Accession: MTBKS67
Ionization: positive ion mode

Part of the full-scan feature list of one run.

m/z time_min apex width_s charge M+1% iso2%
309.004 1.85 5.0e3 17 - - -
309.998 1.88 3.1e4 37 - - -
188.019 1.88 1.4e4 28 - - -
304.637 1.88 9.7e3 10 - - -
376.030 1.91 3.7e4 28 - - -
405.460 1.93 7.8e3 32 - - -
541.616 1.93 7.7e3 110 - - -
1361.766 1.93 6.7e3 16 - - -
405.204 1.93 5.5e3 20 - - -
380.043 1.93 4.4e3 41 - - -
811.349 1.93 3.9e3 13 - - -
359.751 1.98 8.2e3 29 - - -
551.352 1.98 6.9e3 10 - - -
547.934 2.01 1.2e4 10 - - -
812.919 2.01 4.9e3 16 - - -
189.018 2.04 1.4e4 17 - - -
609.242 2.04 1.0e4 18 - - -
304.637 2.04 9.3e3 16 - - -
1495.718 2.07 1.0e4 151 - - -
540.934 2.07 7.7e3 111 - - -
610.261 2.07 6.7e3 16 - - -
570.309 2.07 5.0e3 16 - - -
539.618 2.10 7.5e3 28 - - -
1080.887 2.12 1.1e4 39 - - -
394.326 2.15 7.3e3 13 - - -
377.036 2.15 6.6e3 36 - - -
545.944 2.15 5.0e3 11 - - -
540.955 2.23 6.7e3 10 - - -
811.940 2.23 4.4e3 31 - - -
641.271 2.28 7.0e3 11 - - -
359.744 2.28 6.4e3 39 - - -
751.071 2.31 6.6e3 18 - - -
308.001 2.34 4.0e4 24 - - -
188.019 2.34 1.7e4 28 - - -
304.637 2.34 1.1e4 19 - - -
405.219 2.34 4.8e3 26 - - -
570.813 2.34 3.3e3 20 - - -
611.268 2.34 3.3e3 16 - - -
376.016 2.34 3.1e3 15 - - -
609.243 2.37 1.0e4 33 - - -
378.020 2.37 7.0e3 29 - - -
236.177 2.45 4.0e3 15 - - -
311.001 2.50 5.3e3 18 - - -
810.434 2.53 3.9e4 44 2 85 -
189.018 2.53 1.5e4 22 - - -
376.023 2.53 9.8e3 28 - - -
117.590 2.53 6.8e3 16 - - -
810.975 2.53 5.8e3 11 - - -
812.923 2.53 4.3e3 11 - - -
561.937 2.59 5.8e3 23 - - -
551.351 2.59 5.1e3 19 - - -
1101.734 2.63 4.2e3 16 - - -
812.916 2.66 8.8e3 11 - - -
1080.555 2.66 8.7e3 38 - - -
562.337 2.66 7.4e3 38 - - -
547.935 2.69 8.2e3 49 3 113 -
985.319 2.69 4.6e3 16 - - -
304.637 2.72 9.3e3 23 - - -
307.996 2.72 3.2e3 21 - - -
379.046 2.72 2.7e3 15 - - -
309.998 2.75 3.2e4 44 - - -
751.072 2.75 6.5e3 19 - - -
811.348 2.75 4.2e3 13 - - -
378.028 2.78 3.5e4 71 - - -
188.019 2.78 1.7e4 27 - - -
405.211 2.78 9.8e3 22 - - -
378.020 2.78 6.9e3 30 - - -
309.004 2.78 6.3e3 17 - - -
469.354 2.78 5.6e3 56 - - -
844.462 2.78 4.9e3 12 - - -
1219.570 2.78 4.4e3 15 - - -
117.590 2.81 6.6e3 22 - - -
405.469 2.81 3.2e3 12 - - -
376.023 2.85 1.0e4 19 - - -
540.621 2.85 9.0e3 32 - - -
376.050 2.85 6.3e3 27 - - -
810.473 2.85 5.8e3 15 - - -
405.452 2.85 5.1e3 12 - - -
190.017 2.85 4.2e3 15 - - -
811.941 2.85 3.8e3 25 - - -
540.637 2.85 2.0e3 17 - - -
810.434 2.88 4.2e4 130 2 82 -
562.839 2.88 7.8e3 12 - - -
811.455 2.88 6.1e3 33 - - -
305.143 2.88 5.4e3 19 - - -
609.102 2.88 2.1e3 14 - - -
189.018 2.91 1.7e4 21 - - -
405.220 2.91 3.9e3 14 - - -
539.606 2.94 6.8e3 15 - - -
376.031 3.00 3.7e4 26 - - -
381.036 3.00 2.7e4 12 - - -
610.266 3.00 1.3e4 20 - - -
539.623 3.08 8.8e3 78 - - -
188.020 3.11 1.4e4 15 - - -
269.813 3.13 6.6e3 26 - - -
1116.058 3.16 5.1e3 15 - - -
379.032 3.16 3.7e3 41 - - -
540.934 3.19 6.1e3 36 - - -
545.944 3.25 4.2e3 23 - - -
188.020 3.32 8.9e3 11 - - -
375.843 3.32 3.6e3 13 - - -
541.290 3.32 3.0e3 17 - - -
235.179 3.35 3.8e4 39 - - -
810.937 3.38 3.2e4 35 - - -
415.198 3.38 1.7e4 34 - - -
189.018 3.38 1.4e4 30 - - -
540.625 3.38 7.6e3 13 - - -
378.020 3.44 5.7e3 13 - - -
553.262 3.47 4.4e4 166 - - -
309.998 3.47 3.2e4 28 - - -
188.019 3.47 1.8e4 42 - - -
304.637 3.47 1.1e4 20 - - -
311.995 3.47 1.0e4 112 - - -
641.272 3.47 6.8e3 34 - - -
382.029 3.51 1.9e4 21 - - -
612.209 3.51 1.2e4 15 - - -
380.042 3.51 5.7e3 73 - - -
811.350 3.51 5.4e3 29 - - -
359.752 3.54 6.2e3 23 - - -
1125.691 3.57 4.0e3 11 - - -
1101.734 3.62 5.4e3 16 - - -
811.940 3.62 4.1e3 39 - - -
1124.600 3.62 2.9e3 7 - - -
378.028 3.65 3.1e4 70 - - -
189.018 3.65 1.6e4 8 - - -
1080.556 3.65 8.1e3 16 - - -
304.649 3.65 2.9e3 21 - - -
308.001 3.68 4.0e4 53 - - -
382.029 3.68 2.1e4 35 - - -
610.268 3.68 1.5e4 32 - - -
553.931 3.68 1.3e4 62 - - -
609.243 3.68 1.2e4 18 - - -
304.637 3.68 1.1e4 27 - - -
540.937 3.68 9.1e3 9 - - -
570.814 3.68 3.9e3 16 - - -
810.311 3.68 3.7e3 28 - - -
394.333 3.75 7.4e3 47 - - -
269.813 3.75 6.8e3 15 - - -
553.248 3.75 4.0e3 38 - - -
236.180 3.81 5.2e3 15 - - -
611.299 3.81 4.4e3 48 - - -
405.215 3.81 3.5e3 32 - - -
309.997 3.84 3.0e4 19 - - -
819.417 3.84 7.6e3 94 - - -
405.455 3.84 4.3e3 16 - - -
376.043 3.87 3.9e4 8 - - -
611.271 3.87 4.4e3 86 - - -
540.600 3.89 8.1e3 69 3 72 -
551.351 3.89 5.3e3 9 - - -
625.276 3.94 7.0e3 48 - - -
307.994 3.94 2.6e3 13 - - -
547.935 3.97 1.2e4 39 - - -
539.623 3.97 9.1e3 75 - - -
812.919 3.97 7.4e3 39 - - -
394.327 3.97 7.2e3 34 - - -
188.019 4.02 1.4e4 27 - - -
610.268 4.02 1.3e4 14 - - -
985.317 4.02 6.2e3 57 - - -
309.004 4.02 6.2e3 13 - - -
811.401 4.05 1.5e4 19 - - -
541.616 4.05 8.6e3 24 - - -
394.319 4.05 6.4e3 24 - - -
379.031 4.08 5.0e3 48 - - -
405.210 4.10 1.2e4 172 - - -
1495.724 4.10 1.0e4 25 - - -
986.309 4.10 1.0e4 18 - - -
1125.687 4.10 7.0e3 53 - - -
215.849 4.10 6.4e3 22 - - -
236.186 4.10 6.2e3 16 - - -
269.813 4.13 6.7e3 18 - - -
304.637 4.18 1.2e4 24 - - -
189.020 4.18 4.9e3 11 - - -
405.461 4.21 1.0e4 102 - - -
377.032 4.21 5.9e3 42 - - -
819.414 4.21 5.8e3 13 - - -
380.042 4.23 7.2e3 84 - - -
117.590 4.23 4.6e3 32 - - -
376.023 4.26 9.0e3 53 - - -
811.351 4.26 4.3e3 14 - - -
379.032 4.26 2.7e3 18 - - -
308.001 4.32 3.9e4 15 - - -
309.998 4.32 2.7e4 25 - - -
188.019 4.32 1.6e4 22 - - -
610.267 4.32 1.5e4 22 - - -
189.018 4.32 1.3e4 25 - - -
377.047 4.32 6.9e3 14 - - -
394.331 4.39 8.0e3 19 - - -
359.752 4.42 8.1e3 27 - - -
405.190 4.42 3.0e3 15 - - -
405.452 4.48 8.6e3 28 - - -
812.921 4.48 6.0e3 28 - - -
117.590 4.48 5.1e3 19 - - -
570.312 4.50 4.3e3 17 - - -
378.027 4.53 2.9e4 31 - - -
309.998 4.53 2.8e4 26 - - -
189.019 4.53 1.1e4 9 - - -
304.637 4.53 1.1e4 16 - - -
378.020 4.53 7.4e3 92 - - -
547.934 4.56 1.2e4 23 - - -
829.891 4.61 1.3e4 82 - - -
359.748 4.61 9.9e3 68 - - -
236.177 4.61 4.7e3 48 - - -
405.460 4.63 8.7e3 24 - - -
811.452 4.63 4.2e3 44 - - -
394.336 4.69 4.9e3 15 - - -
405.216 4.72 6.0e3 45 - - -
751.070 4.75 9.5e3 129 - - -
1101.632 4.75 3.7e3 24 - - -
309.998 4.78 3.0e4 26 - - -
188.019 4.78 1.6e4 20 - - -
415.449 4.78 1.1e4 37 - - -
117.591 4.78 3.6e3 15 - - -
553.250 4.78 3.4e3 8 - - -
189.018 4.82 1.5e4 15 - - -
415.198 4.82 9.4e3 26 - - -
611.269 4.85 4.8e3 26 - - -
1361.767 4.88 9.6e3 29 - - -
548.270 4.88 9.1e3 17 - - -
379.032 4.88 4.6e3 70 - - -
377.036 4.91 8.3e3 31 - - -
579.271 4.91 8.2e3 26 - - -
405.460 4.91 8.1e3 30 - - -
1495.721 4.91 7.8e3 78 - - -
611.299 4.91 4.8e3 16 - - -
625.276 4.96 7.8e3 62 - - -
117.590 4.96 5.1e3 34 - - -
188.019 4.99 1.3e4 29 - - -
236.187 4.99 4.8e3 11 - - -
811.939 4.99 4.7e3 23 - - -
553.931 5.04 1.8e4 73 - - -
562.337 5.06 1.2e4 137 - - -
1080.888 5.06 1.1e4 54 - - -
610.212 5.06 9.4e3 47 - - -
540.934 5.06 7.8e3 73 - - -
985.318 5.06 5.8e3 28 - - -
269.814 5.15 8.3e3 33 - - -
405.448 5.15 8.2e3 13 - - -
812.920 5.18 6.9e3 10 - - -
304.637 5.21 7.8e3 16 - - -
235.182 5.25 3.0e4 8 - - -
562.838 5.31 8.4e3 16 - - -
1360.766 5.31 5.5e3 17 - - -
309.998 5.37 2.8e4 22 - - -
189.018 5.37 1.6e4 15 - - -
415.449 5.37 1.6e4 18 - - -
819.417 5.37 8.1e3 55 - - -
188.021 5.37 7.6e3 23 - - -
810.468 5.37 6.4e3 26 2 84 -
117.590 5.37 6.0e3 19 - - -
641.271 5.37 5.7e3 30 - - -
405.218 5.37 4.6e3 16 - - -
541.290 5.37 3.3e3 17 - - -
547.935 5.40 1.1e4 23 - - -
579.271 5.42 8.2e3 33 - - -
309.004 5.47 7.2e3 10 - - -
405.466 5.47 4.9e3 24 - - -
309.998 5.50 3.5e4 11 - - -
539.623 5.56 1.2e4 13 - - -
359.751 5.56 1.1e4 39 - - -
394.341 5.56 8.5e3 35 - - -
269.810 5.56 7.5e3 43 - - -
380.039 5.56 7.2e3 43 - - -
562.839 5.56 6.8e3 18 - - -
307.997 5.56 6.8e3 13 - - -
380.023 5.56 6.6e3 9 - - -
608.268 5.56 6.5e3 68 - - -
405.453 5.56 5.6e3 50 - - -
570.815 5.56 4.8e3 26 - - -
378.014 5.56 3.2e3 16 - - -
415.198 5.59 1.9e4 33 - - -
405.461 5.59 1.1e4 44 - - -
405.197 5.59 1.0e4 26 - - -
1125.687 5.59 8.6e3 43 - - -
117.590 5.59 6.7e3 13 - - -
1219.561 5.59 6.1e3 13 - - -
236.178 5.59 4.3e3 46 - - -
379.045 5.59 4.1e3 11 - - -
269.812 5.61 8.3e3 29 - - -
811.453 5.61 5.6e3 28 - - -
382.029 5.69 2.4e4 47 - - -
610.268 5.69 1.9e4 35 - - -
810.348 5.69 1.8e4 37 2 80 -
304.637 5.69 1.2e4 17 - - -
609.243 5.69 1.1e4 42 - - -
469.354 5.69 8.7e3 35 - - -
541.617 5.69 7.3e3 11 - - -
117.590 5.69 6.3e3 30 - - -
405.456 5.69 2.9e3 15 - - -
188.019 5.71 1.9e4 39 - - -
189.018 5.71 1.5e4 23 - - -
1114.555 5.74 1.6e4 53 - - -
378.020 5.74 5.6e3 20 - - -
541.282 5.83 2.6e4 47 - - -
394.336 5.83 6.6e3 15 - - -
377.036 5.83 4.4e3 41 - - -
812.920 5.85 4.6e3 24 - - -
810.972 5.85 4.1e3 24 - - -
1101.639 5.85 2.4e3 11 - - -
607.265 5.93 1.5e4 176 - - -
1361.266 5.93 1.2e4 15 - - -
539.620 5.93 1.2e4 11 - - -
1139.655 5.93 1.0e4 11 - - -
1080.555 5.93 1.0e4 135 - - -
548.269 5.93 8.8e3 19 - - -
377.032 5.93 4.9e3 31 - - -
553.249 5.93 3.5e3 17 - - -
311.995 5.96 1.0e4 127 - - -
304.637 5.98 1.0e4 11 - - -
1116.058 5.98 6.0e3 7 - - -
469.353 6.01 7.1e3 13 - - -
1081.225 6.01 6.9e3 24 - - -
553.582 6.01 3.6e3 15 - - -
189.018 6.04 1.7e4 21 - - -
188.019 6.04 1.7e4 21 - - -
415.449 6.04 1.3e4 11 - - -
810.471 6.04 5.7e3 32 - - -
811.453 6.04 5.0e3 11 - - -
311.002 6.04 4.7e3 15 - - -
610.212 6.07 7.8e3 32 - - -
233.149 6.43 2.4e4 16 - - -
800.265 6.51 1.5e4 11 - - -
204.086 6.53 4.2e4 18 - - -
364.269 6.56 2.5e4 17 - - -
543.123 6.62 1.4e4 7 - - -
382.082 6.65 4.3e4 10 - - -
380.032 6.65 3.3e4 10 - - -
864.317 6.65 2.7e4 12 - - -
885.247 6.65 2.6e4 14 - - -
704.212 6.65 2.2e4 14 - - -
383.077 6.68 3.1e4 15 - - -
249.206 6.68 2.4e4 24 - - -
783.217 6.68 2.0e4 12 - - -
744.082 6.73 2.9e4 10 - - -
490.176 6.75 3.2e4 17 - - -
495.114 6.75 2.9e4 12 - - -
493.117 6.75 2.3e4 12 - - -
360.142 6.75 1.9e4 18 - - -
236.184 6.75 1.3e4 12 - - -
242.087 6.81 3.7e4 9 - - -
266.232 6.81 2.0e4 9 - - -
366.285 6.97 3.2e4 17 - - -
237.060 7.05 3.8e4 9 - - -
585.106 7.08 4.2e4 11 - - -
249.206 7.08 2.1e4 13 - - -
198.074 7.08 1.2e4 10 - - -
723.194 7.11 3.2e4 18 - - -
495.113 7.11 3.1e4 11 - - -
493.116 7.11 2.7e4 16 - - -
564.176 7.11 2.3e4 8 - - -
115.086 7.11 1.6e4 25 - - -
381.070 7.11 1.2e4 27 - - -
609.261 7.15 9.0e3 11 - - -
380.032 7.18 3.2e4 34 - - -
702.265 7.18 3.0e4 30 - - -
1495.713 7.21 2.8e4 15 - - -
810.376 7.21 1.2e4 25 - - -
377.041 7.24 2.9e4 13 - - -
382.082 7.24 2.1e4 21 - - -
376.029 7.24 1.9e4 32 - - -
361.153 7.24 1.8e4 38 - - -
210.060 7.26 3.8e4 8 - - -
266.232 7.26 3.6e4 22 - - -
573.105 7.26 3.5e4 17 - - -
423.016 7.26 3.3e4 6 - - -
402.087 7.34 4.1e4 7 - - -
150.058 7.39 3.3e4 14 - - -
360.142 7.39 1.0e4 54 - - -
342.085 7.41 2.5e4 14 - - -
249.206 7.44 2.9e4 29 - - -
234.060 7.47 2.9e4 7 - - -
692.074 7.49 3.0e4 16 - - -
193.034 7.49 1.6e4 20 - - -
403.091 7.49 1.4e4 22 - - -
599.057 7.52 4.1e4 35 - - -
310.113 7.52 1.2e4 13 - - -
230.987 7.55 2.1e4 36 - - -
479.078 7.55 2.1e4 22 - - -
596.563 7.55 1.8e4 19 - - -
500.549 7.55 1.5e4 26 - - -
232.988 7.58 1.8e4 10 - - -
810.900 7.58 1.4e4 25 - - -
308.090 7.58 1.0e4 13 - - -
402.078 7.58 7.4e3 15 - - -
807.060 7.68 3.5e4 31 - - -
596.061 7.68 3.2e4 23 - - -
786.140 7.68 2.1e4 27 - - -
407.030 7.68 1.1e4 18 - - -
575.092 7.71 2.2e4 37 - - -
404.536 7.71 1.6e4 26 - - -
438.980 7.71 1.5e4 28 - - -
765.122 7.71 1.5e4 24 - - -
671.105 7.74 1.6e4 26 - - -
381.070 7.74 9.0e3 22 - - -
308.021 7.77 3.1e4 28 - - -
391.284 7.77 1.6e4 41 - - -
1495.707 7.77 1.3e4 20 - - -
702.265 7.77 1.2e4 33 - - -
232.988 7.77 1.2e4 16 - - -
231.993 7.77 8.0e3 18 - - -
744.204 7.80 1.1e4 14 - - -
